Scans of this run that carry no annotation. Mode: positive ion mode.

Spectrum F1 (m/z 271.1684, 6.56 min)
MZ           rel_int
111.1178     51
121.1037     65
135.1242     68
137.9493     53
140.1104     69
143.1059     59
157.0141     51
163.1446     51
168.1980     55
171.0802     74
173.0562     47
191.1807     62
192.1808     45
195.0602     56
207.2141     59
209.1804     46
210.1924     100
211.1745     55
221.8051     54
222.1224     63
225.2205     53
229.2250     67
253.1502     60
264.1493     50

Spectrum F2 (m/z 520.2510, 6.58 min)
MZ           rel_int
147.0438     23
164.1552     22
203.0671     25
209.1925     22
249.1733     38
250.0725     23
263.1443     24
271.1650     100
278.2071     37
279.2082     26
279.2315     25
293.7044     32
295.1616     64
297.2413     23
301.1688     27
308.1327     27
313.1904     25
318.6728     27
328.9641     23
335.2013     23
342.6749     24
361.8405     22
377.2137     30
379.0556     23
385.1705     30
399.1318     24
407.9542     23
408.2477     25
409.1891     24
409.2173     26
413.2122     23
483.5706     25
491.3509     29
517.3768     56
518.3250     27
518.3635     30

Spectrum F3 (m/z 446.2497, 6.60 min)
MZ           rel_int
116.0573     53
126.0278     53
126.8938     46
177.0930     68
196.1377     66
199.0636     54
201.0850     47
201.1641     73
207.1315     53
211.0709     47
259.0197     51
267.1631     57
271.1624     51
273.1617     61
284.2035     61
307.0516     53
307.0829     56
311.2116     51
321.1544     53
331.2258     49
355.1461     60
365.1992     47
367.2445     64
376.2504     100
392.8958     66
398.6599     54
399.2482     49
401.1630     84
410.2173     50
419.1688     51
420.2573     54
425.1957     56
443.2075     51
443.3458     56
444.3081     55
444.3477     47

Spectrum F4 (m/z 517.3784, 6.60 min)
MZ           rel_int
95.0865      58
138.0619     49
186.1271     50
211.1461     63
223.1740     74
233.0861     56
257.2261     55
260.1097     58
271.1623     69
271.2509     54
289.1414     97
295.1598     100
297.8222     67
298.2035     50
306.1282     51
307.1609     60
308.1712     53
325.2291     50
365.2068     50
373.1597     53
378.0267     58
383.2251     55
399.2959     58
402.2718     50
417.9800     56
421.2370     68
433.9310     65
434.2710     53
453.1665     51
473.3434     54
477.3387     62
478.2478     56
480.0686     64
514.2059     53
515.2750     56
515.3503     51

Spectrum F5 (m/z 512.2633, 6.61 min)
MZ           rel_int
108.9929     12
126.1261     8
132.0380     8
155.1053     9
157.0968     10
179.0661     8
189.0488     8
191.0762     8
205.1003     9
230.0548     12
235.1199     8
242.1780     12
244.1671     13
263.1289     9
270.1442     8
289.1476     11
290.1466     11
304.9421     9
309.7249     9
343.1564     12
349.2716     8
350.1834     11
355.2136     9
372.2569     10
377.2571     12
386.1954     9
399.2561     10
411.2618     8
431.1003     11
466.3079     8
491.2866     10
509.2625     11
509.3934     8
509.6898     12
510.2581     100
512.2563     35

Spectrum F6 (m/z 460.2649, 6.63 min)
MZ           rel_int
97.0629      6
123.0788     5
135.1202     5
148.0840     7
159.1164     6
171.0679     6
185.0242     5
191.1399     5
192.1096     5
208.1356     5
210.1819     6
226.0765     6
229.0754     6
243.1923     5
251.1385     6
258.2426     6
301.2083     5
301.9201     7
318.1133     9
337.1520     9
364.2348     7
377.0300     6
379.1853     5
383.1832     5
395.1127     5
396.1220     6
398.2755     5
409.8233     5
411.0812     5
416.2902     6
426.2501     5
431.1013     5
438.2414     5
457.3110     5
458.3155     8
460.2596     100

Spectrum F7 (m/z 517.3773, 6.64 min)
MZ           rel_int
121.0626     12
128.9490     11
136.0749     10
145.0677     11
165.0854     12
195.0805     10
209.1158     11
232.9256     10
239.7260     14
241.1237     10
271.1628     11
277.1299     12
288.1969     12
297.1844     15
307.1516     10
314.1541     12
319.1647     13
344.2144     14
353.2182     11
354.2213     14
365.2000     14
368.2067     12
399.6866     12
403.7388     14
411.0933     16
421.2012     13
422.3005     11
425.2418     14
426.1533     13
473.1752     12
476.3100     14
485.2197     11
498.3703     12
501.3601     13
514.3154     25
517.3715     100

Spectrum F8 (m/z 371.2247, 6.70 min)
MZ           rel_int
122.0627     19
131.9853     20
133.9564     20
137.0598     24
141.1465     18
155.1076     20
156.0906     23
159.0758     18
163.0704     19
165.0951     21
181.1195     20
196.1263     21
199.0270     20
204.1088     26
225.0148     19
227.1267     71
229.1801     19
230.1270     30
243.1350     66
260.1512     22
265.1789     59
265.2136     17
266.1847     27
271.2288     68
283.1575     21
283.2078     22
284.1728     100
285.1775     33
293.2075     83
295.1707     17
301.2245     22
310.3413     17
324.1889     21
325.1728     31
327.1861     37
369.2415     53

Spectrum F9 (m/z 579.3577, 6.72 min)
MZ           rel_int
151.0722     8
169.0587     10
173.1323     8
175.0332     9
197.0387     8
213.0964     7
236.0818     8
240.0765     9
245.1131     9
245.1442     9
247.0829     8
263.1479     9
267.1562     9
270.2421     7
315.2332     8
323.1363     7
323.2115     10
336.3577     9
337.2232     9
391.1735     9
403.1539     12
411.1524     7
424.2151     8
446.3336     7
463.1586     8
467.2446     8
511.3799     8
529.2729     9
535.1906     8
549.2072     8
563.1404     8
563.4379     8
576.4183     14
577.1382     9
577.3289     10
579.3497     100

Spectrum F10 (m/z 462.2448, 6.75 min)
MZ           rel_int
127.0374     2
133.1035     2
134.0972     2
135.0552     2
146.0677     3
149.0929     2
165.0570     2
169.0869     2
173.8692     2
183.2094     2
207.0973     2
221.0773     2
239.0605     2
244.9827     2
257.9673     2
265.8184     2
281.1431     4
287.1096     2
287.1535     2
289.1871     2
299.1254     2
299.1612     2
301.1303     2
303.2315     2
305.2238     2
307.1948     2
337.1560     6
363.2322     2
376.8942     2
377.0797     2
391.1743     2
409.1457     2
431.5180     2
459.1042     2
460.2596     9
462.2390     100

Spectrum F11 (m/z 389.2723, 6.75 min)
MZ           rel_int
110.0029     93
127.0352     88
129.0324     63
142.0561     75
163.1527     72
173.1353     81
211.1057     74
219.1494     70
221.1188     74
240.0369     77
240.1263     61
249.1584     86
251.0530     67
252.9642     67
254.0985     70
264.1501     68
267.1600     65
271.1167     68
271.1621     75
276.2027     75
286.2202     100
294.1933     68
296.2961     65
299.0565     70
299.1563     70
300.9212     65
315.3504     72
324.2289     61
331.8517     63
345.1936     63
346.2030     72
348.1497     84
350.2767     68
364.7737     63
386.2607     74
387.2070     63

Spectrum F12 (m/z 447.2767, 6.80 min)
MZ           rel_int
134.1134     9
146.0808     7
160.0364     7
173.0962     6
179.0025     6
190.0077     7
236.0305     5
243.0867     5
243.9531     5
246.0993     7
264.1666     6
274.1399     6
275.1919     8
280.1160     6
316.2242     6
318.2054     5
335.1591     7
346.1256     6
385.2112     7
386.2235     6
390.3447     6
392.1750     5
404.0426     5
405.3156     5
409.2943     7
409.7627     6
420.2295     5
421.1274     7
422.0918     8
425.2292     7
426.0832     7
434.3091     6
444.2289     6
445.2299     11
445.3233     6
447.2704     100

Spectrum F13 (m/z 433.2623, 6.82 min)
MZ           rel_int
79.0314      27
88.9107      34
147.0128     25
167.0056     32
170.0577     30
183.0745     30
191.0459     29
215.9967     23
216.0728     26
222.1465     22
226.9501     27
235.1321     25
235.9414     25
252.1607     24
253.1539     26
260.1353     28
267.0882     24
299.1595     26
309.0073     24
312.2656     43
319.2315     22
320.1138     25
321.1305     27
321.1686     34
355.1760     22
356.2194     24
356.9333     21
359.1700     27
368.0034     34
377.2609     28
385.2026     22
396.1342     24
404.8701     26
406.3438     30
424.4737     29
431.2729     100

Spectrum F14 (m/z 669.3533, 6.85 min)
MZ           rel_int
105.1423     9
129.0502     10
161.0949     11
188.1057     13
193.9335     12
199.1138     10
223.0948     26
224.0943     14
237.1193     11
251.1266     24
253.1344     10
283.1170     10
309.1677     11
309.1992     12
323.1506     24
341.1542     22
346.2465     10
348.2867     9
351.1784     39
354.2010     10
372.1525     10
382.2667     11
383.1457     10
389.2688     24
390.2960     10
393.1830     12
399.8957     10
441.2094     18
451.2337     12
541.2629     15
551.2880     12
606.0064     10
642.4410     10
667.3474     12
667.4222     17
669.3450     100

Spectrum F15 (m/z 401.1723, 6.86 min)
MZ           rel_int
98.0311      7
113.9381     7
128.0439     7
135.0780     8
173.0929     8
190.2048     12
199.0296     7
203.0190     7
209.1868     7
214.8514     9
223.1230     7
231.0847     9
234.1440     8
246.1545     8
254.1074     7
254.8057     10
255.7118     7
261.0890     7
265.9117     8
266.9349     8
269.1470     9
300.1993     8
305.1535     8
305.2404     8
312.3178     8
321.1466     8
321.2383     100
322.2427     24
323.2202     12
323.2469     8
342.1595     7
378.1536     7
388.1877     8
398.2399     11
398.7346     7
399.2359     9

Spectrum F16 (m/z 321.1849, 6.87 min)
MZ           rel_int
57.9558      11
62.0228      9
117.8586     9
141.0685     8
145.0984     8
151.0991     8
151.1505     9
167.1418     8
169.0950     9
184.0721     8
187.1519     9
191.0128     11
207.0713     8
207.0970     9
207.1429     8
207.1744     8
209.1180     10
221.1132     49
222.1168     10
229.0778     11
235.1289     10
241.0179     10
241.1508     13
248.1288     10
249.1518     10
277.1755     9
283.1531     8
300.9069     11
301.2177     9
305.2483     9
306.2220     8
319.1249     9
319.1744     9
319.2234     57
319.2953     13
321.1801     100

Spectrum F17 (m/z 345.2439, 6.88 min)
MZ           rel_int
66.9535      34
107.0816     43
122.0979     50
133.0964     39
147.0803     93
150.0954     43
157.1416     46
160.1317     55
166.0707     36
178.0926     45
183.1068     42
191.1063     46
191.1751     43
193.0949     39
213.0674     39
223.1025     38
225.0447     51
229.1621     42
231.1637     42
245.1599     36
249.1832     37
250.1894     35
251.1220     45
260.1737     40
266.0808     44
270.3038     38
271.2048     45
283.1527     50
301.1740     70
303.1930     40
324.1747     42
328.2400     40
333.1752     45
343.1288     74
343.2236     100
343.2726     35

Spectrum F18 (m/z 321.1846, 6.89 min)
MZ           rel_int
73.0918      7
86.8921      8
109.0990     8
111.1224     8
121.1435     11
133.0691     8
137.1190     8
149.0915     8
169.1316     7
172.1130     11
185.0943     9
207.1718     13
221.1118     28
222.1246     8
225.0719     6
229.1836     8
230.8677     7
236.0915     9
236.2046     6
249.1522     8
264.1275     7
265.1537     8
265.2542     10
275.1125     6
276.2028     7
285.1842     9
299.2493     7
301.1685     8
303.2004     8
313.2126     7
317.1978     9
319.1508     13
319.1892     10
319.2285     20
321.1805     100

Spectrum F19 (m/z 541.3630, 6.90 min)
MZ           rel_int
110.0113     6
127.0083     6
155.0683     8
157.0969     8
159.1137     6
165.0494     6
167.0343     7
187.0651     7
189.0627     6
222.0808     7
226.0911     7
241.1110     6
256.0627     7
259.0295     8
271.1699     6
292.7445     7
297.1634     7
299.1254     6
315.1630     100
316.1657     20
316.2416     8
317.1786     6
318.1555     7
329.1512     8
333.1750     15
334.1707     11
339.1708     6
339.6548     6
375.2644     7
403.2306     6
415.7133     7
441.2160     6
475.1418     7
476.2683     7
538.3297     10
538.3636     7

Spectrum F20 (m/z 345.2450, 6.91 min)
MZ           rel_int
131.0817     36
139.1209     54
151.1067     35
163.1070     31
167.0907     43
183.1098     41
188.1881     33
202.0200     36
217.1596     39
218.1196     39
235.1293     37
237.2180     31
241.1234     31
255.7985     32
258.1303     35
259.1224     34
264.0758     34
265.1440     30
266.1442     34
267.1633     32
271.1670     31
284.0964     36
286.1798     33
301.1699     44
304.8590     32
309.2211     51
311.1943     41
311.2355     40
313.2056     32
315.9798     42
319.1714     38
329.2504     43
330.2441     46
341.0645     44
343.1552     30
343.2216     100

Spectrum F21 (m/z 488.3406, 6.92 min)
MZ           rel_int
118.1029     10
119.1063     13
148.0752     18
165.0799     13
188.0733     10
191.0920     13
196.1210     9
200.1010     10
212.1130     11
213.1402     10
229.1291     19
235.0955     11
238.0983     11
239.1680     10
255.9924     10
258.1474     38
265.1482     32
274.1389     53
275.1431     29
276.1562     9
287.1364     9
288.1016     11
288.1581     100
289.1608     17
300.1827     9
309.1858     12
317.1585     10
319.1640     10
387.2403     12
401.1351     11
426.0373     11
442.1985     10
448.6662     11
470.3168     16
470.4941     11
485.2703     10

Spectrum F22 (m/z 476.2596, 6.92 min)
MZ           rel_int
135.1152     43
137.0932     53
147.0780     46
148.0716     81
153.0945     55
163.0742     49
169.1185     47
183.0288     46
188.1197     47
195.0995     55
199.0587     50
203.0697     100
220.1196     46
240.0860     47
249.1900     55
278.2101     95
283.1592     46
312.0020     45
315.1559     50
349.1526     43
353.1192     49
355.1836     53
358.1451     55
395.2779     47
401.2507     45
402.1840     48
408.2487     67
411.2457     47
413.1136     45
437.1163     44
442.2986     50
446.2374     46
450.7551     46
458.1875     45
473.8929     45
474.3417     44

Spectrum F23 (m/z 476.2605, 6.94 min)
MZ           rel_int
131.0863     1
143.0434     1
149.0613     1
193.0842     1
216.1491     1
220.1315     1
235.1995     1
248.1481     1
255.9767     1
278.2094     3
279.2282     1
305.1613     1
326.2242     1
343.2210     1
353.1296     1
354.1309     1
355.2121     1
356.8661     1
361.9553     1
386.0930     1
386.2729     1
408.2461     2
409.0697     1
409.2488     2
413.3188     1
416.7282     1
421.0454     1
428.2379     1
429.3134     1
436.2559     1
444.6712     1
447.3019     1
455.3130     1
473.2793     1
473.3479     2
476.2550     100

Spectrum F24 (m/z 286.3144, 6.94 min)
MZ           rel_int
107.0921     30
109.1011     48
129.0686     40
133.0301     31
151.1458     38
203.1898     34
220.9353     68
234.0473     34
239.2390     30
240.9133     38
254.1525     32
255.0161     36
260.0746     44
284.2891     57
284.3300     100

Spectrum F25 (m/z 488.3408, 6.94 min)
MZ           rel_int
133.0347     10
134.0557     10
146.8731     10
148.0717     9
164.0678     10
168.1805     11
171.1171     10
186.0512     9
205.0919     11
217.1538     9
237.0801     12
237.1027     9
245.1377     12
246.1302     9
247.9631     12
248.1418     12
255.1750     9
258.1444     33
259.1480     12
265.1407     11
274.1418     100
275.1405     16
288.1571     66
289.1581     32
300.1209     10
306.1691     13
307.1878     10
327.1846     10
383.1787     10
392.0998     10
402.2591     9
411.3388     11
419.1814     10
426.2759     10
439.2870     10
470.3038     12

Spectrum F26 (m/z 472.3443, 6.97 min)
MZ           rel_int
120.0792     15
131.8256     34
149.0905     14
153.1119     15
163.0715     15
173.1327     13
180.0983     13
186.0323     13
191.0930     16
205.0834     13
210.1124     15
221.1116     12
224.9079     16
260.1711     14
275.1258     15
278.2101     16
287.1941     17
297.1773     12
306.1425     17
306.6999     20
311.1889     17
313.1564     14
315.1711     15
334.1687     12
353.1955     13
357.1671     14
373.2025     13
386.2663     28
388.2126     15
400.8567     16
405.2353     14
408.2462     12
444.2561     17
470.3269     19
470.7495     16
472.3394     100

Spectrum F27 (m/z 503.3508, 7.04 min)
MZ           rel_int
101.0672     9
138.0550     10
148.0814     9
154.0540     8
156.1407     11
159.0786     11
171.0391     9
178.9944     7
179.1435     9
208.1283     11
217.1903     7
221.1544     9
235.2026     8
236.2078     8
261.1124     9
269.1316     8
290.0970     9
292.1116     8
304.1750     11
305.1406     8
328.2222     8
335.2172     10
359.1517     8
373.1986     7
397.2269     9
403.2827     9
411.7185     9
444.2854     8
446.2127     8
446.2674     8
455.3599     8
456.3158     9
460.3716     8
500.1973     9
501.2526     8
503.3469     100

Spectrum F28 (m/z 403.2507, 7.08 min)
MZ           rel_int
152.0574     3
159.1163     3
161.0904     3
168.0954     3
171.1120     3
174.9836     3
197.1565     3
213.1695     3
229.1957     3
235.0836     3
246.1491     3
247.1367     4
253.0656     4
259.2155     3
275.1980     3
277.2490     3
286.2439     3
290.1525     4
291.1650     4
297.3317     3
305.1962     3
305.2484     4
309.1747     5
311.2436     3
316.8259     3
321.2362     3
327.1097     2
332.9439     3
333.1691     3
354.3145     3
361.9441     3
371.2010     3
388.1694     3
401.2138     11
401.2706     10
403.2462     100

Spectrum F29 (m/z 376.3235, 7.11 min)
MZ           rel_int
80.0272      2
107.0429     3
137.0983     3
187.7929     3
243.1397     3
249.1967     3
258.0765     3
271.2009     2
285.2318     3
287.1946     2
291.1750     2
302.1278     3
309.1758     2
311.2524     4
313.1921     3
315.1533     2
317.7374     3
325.1906     3
332.7121     3
334.2820     2
336.7388     3
339.2558     3
339.7912     3
342.2238     3
343.8087     3
346.2445     2
351.2391     2
358.3119     3
359.9712     3
364.2312     3
371.4157     2
373.2339     2
374.1496     2
374.2300     4
376.3185     100

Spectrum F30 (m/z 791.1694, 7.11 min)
MZ           rel_int
150.0253     77
164.9858     70
166.1073     86
173.1383     67
213.1292     75
226.9541     63
239.1441     95
250.1274     70
255.1947     77
312.2737     74
347.2710     98
362.9259     75
375.2125     70
382.1752     67
389.2668     60
390.3176     77
416.3189     67
428.9021     81
439.2629     61
460.2352     58
490.3049     61
506.1126     77
526.1711     67
545.3780     77
562.0618     72
601.0913     100
613.3996     74
688.7403     84
704.4280     70
720.3032     70
735.3782     74
743.5229     56
761.3276     72
779.1328     61
788.4413     61
788.5483     61

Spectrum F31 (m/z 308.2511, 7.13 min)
MZ           rel_int
50.9150      55
93.0294      49
95.0887      51
112.9910     49
119.0827     49
123.1185     47
131.0011     92
146.8323     55
147.1170     44
151.0067     48
164.1123     45
171.8210     52
173.1198     100
185.1379     42
191.1399     58
193.0845     41
196.0155     57
197.1204     47
209.1848     43
219.1410     44
240.1575     45
243.2109     44
251.0250     52
255.1850     54
265.1476     41
270.1841     57
271.2004     60
278.2441     40
289.2058     71
296.1904     49
305.2104     40
306.1642     66

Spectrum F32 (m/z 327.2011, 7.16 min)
MZ           rel_int
124.1115     10
135.0411     8
138.1319     8
139.0056     9
157.0143     7
159.1184     7
177.1590     7
185.0615     7
192.9401     8
207.0368     9
213.0761     10
220.1105     7
228.9241     7
265.1921     7
268.2698     8
271.1949     6
279.2266     7
283.8779     7
286.3038     6
287.3140     8
294.2781     17
297.2006     7
307.2291     7
308.2471     18
308.7490     10
311.2148     6
319.1673     8
323.2079     6
325.1528     5
325.2041     23
327.1963     100

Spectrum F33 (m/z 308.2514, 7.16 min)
MZ           rel_int
95.0864      65
110.0591     39
130.9949     55
133.0964     43
147.9988     49
148.1150     46
163.1499     55
164.1086     100
173.1245     56
182.1225     66
198.1100     43
201.1324     72
211.2008     46
217.0889     45
217.7491     56
219.1226     60
250.1453     40
267.1823     40
271.1228     47
271.9131     47
289.2008     45
289.2746     44
290.2400     39
301.1278     40
306.1854     49

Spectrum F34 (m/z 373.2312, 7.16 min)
MZ           rel_int
57.0684      54
107.0054     69
145.0073     56
156.8947     57
165.0471     58
205.0944     79
217.0801     60
228.1810     51
245.1162     53
249.7866     58
251.2004     39
253.1817     47
257.1429     68
271.1884     58
279.0005     50
287.1766     67
293.2072     56
305.1677     56
309.1680     64
311.1938     68
327.1904     57
327.2187     67
345.2358     100
346.2352     68
351.1514     43
354.3699     54
355.2170     54
371.1657     67

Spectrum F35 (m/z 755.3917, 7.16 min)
MZ           rel_int
151.0746     8
173.1062     8
227.0912     13
237.1134     9
241.0982     11
242.1158     10
287.2039     9
309.1302     16
311.2551     11
311.2956     8
323.1431     14
327.2272     15
338.1558     9
341.1603     8
351.1739     9
352.1880     9
362.2310     8
377.3148     12
396.3306     8
409.1817     21
419.2580     8
423.2648     11
425.9999     8
427.1973     17
437.2165     19
438.2108     11
439.1277     8
451.2231     18
483.7245     8
491.2332     9
504.2723     9
510.2556     9
611.3141     8
637.3172     16
722.4115     8
755.3810     100

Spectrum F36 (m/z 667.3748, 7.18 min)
MZ           rel_int
179.1035     8
193.1002     9
198.0908     8
206.0934     8
232.0999     7
247.1898     7
263.1227     7
270.2393     7
272.0645     11
294.9515     6
298.1728     6
308.7209     7
312.2589     6
327.1954     7
347.8936     6
360.2197     8
361.7888     7
374.2718     7
376.3096     12
377.3155     6
378.1199     8
389.2758     7
394.1357     7
394.8867     6
490.1894     9
503.1165     6
552.1876     9
581.9492     7
624.9355     7
632.3948     7
663.5020     8
664.2992     6
664.4257     8
664.4685     11
665.4612     12
667.3651     100

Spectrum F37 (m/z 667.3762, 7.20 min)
MZ           rel_int
135.1179     7
158.9677     6
184.0403     7
199.0979     8
213.1263     7
226.9451     7
271.1691     7
288.1565     7
308.1588     6
309.2161     7
310.1953     6
311.2554     6
313.2203     6
315.2239     6
340.2498     6
342.1760     6
353.0688     6
353.2671     6
358.1310     6
365.1986     9
369.2688     7
372.1696     8
376.3219     13
382.2491     7
389.2725     7
396.2727     6
524.7479     6
539.2899     7
551.2726     6
553.3022     6
606.4994     9
641.2595     7
646.4451     6
663.4715     9
664.3912     7
667.3671     100

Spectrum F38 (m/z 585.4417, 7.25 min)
MZ           rel_int
141.0643     4
207.1550     4
219.0968     5
246.0557     5
258.1148     5
263.1295     4
263.1909     5
279.1245     4
303.1420     6
311.2521     4
336.1619     5
343.1962     5
347.1818     5
357.0020     4
369.1429     4
373.1760     6
373.3221     5
386.9907     5
402.3007     5
430.1350     5
447.1680     5
460.0307     4
469.2427     6
473.4004     4
486.7684     7
495.8326     4
501.2265     4
522.2662     5
523.0715     5
523.3537     6
537.3584     4
543.1418     4
556.0202     5
556.8699     6
583.3667     6
585.4343     100

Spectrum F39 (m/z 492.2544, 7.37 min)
MZ           rel_int
115.0117     5
143.0484     6
145.1014     6
167.0216     6
179.0666     5
187.0982     5
201.0458     5
250.1747     5
251.1797     5
252.8825     5
258.1469     5
262.1761     8
264.1313     5
270.3119     6
274.1369     5
278.2110     8
284.1533     10
288.1498     6
294.0165     7
300.1560     5
321.2161     5
329.8038     5
331.1785     7
342.1871     5
392.3128     32
393.2627     6
393.3145     8
424.1923     5
431.0644     5
439.6592     5
476.4450     5
489.2574     7
489.3218     15
489.7984     7
490.2505     18
492.2479     100

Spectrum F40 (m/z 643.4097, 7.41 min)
MZ           rel_int
145.0411     3
163.0664     3
220.0430     3
277.0600     3
277.1409     4
341.1782     100
342.1817     19
345.1654     6
347.1965     4
359.1865     6
360.1915     5
363.1906     3
392.3146     12
393.3047     3
408.3049     3
622.3862     4

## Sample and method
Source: Cyanobacteria
MS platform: maXis
Preparation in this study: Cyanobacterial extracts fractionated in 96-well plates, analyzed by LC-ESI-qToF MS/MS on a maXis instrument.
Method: LC-ESI-qToF MS/MS, maXis
Study: Cyanobacteria
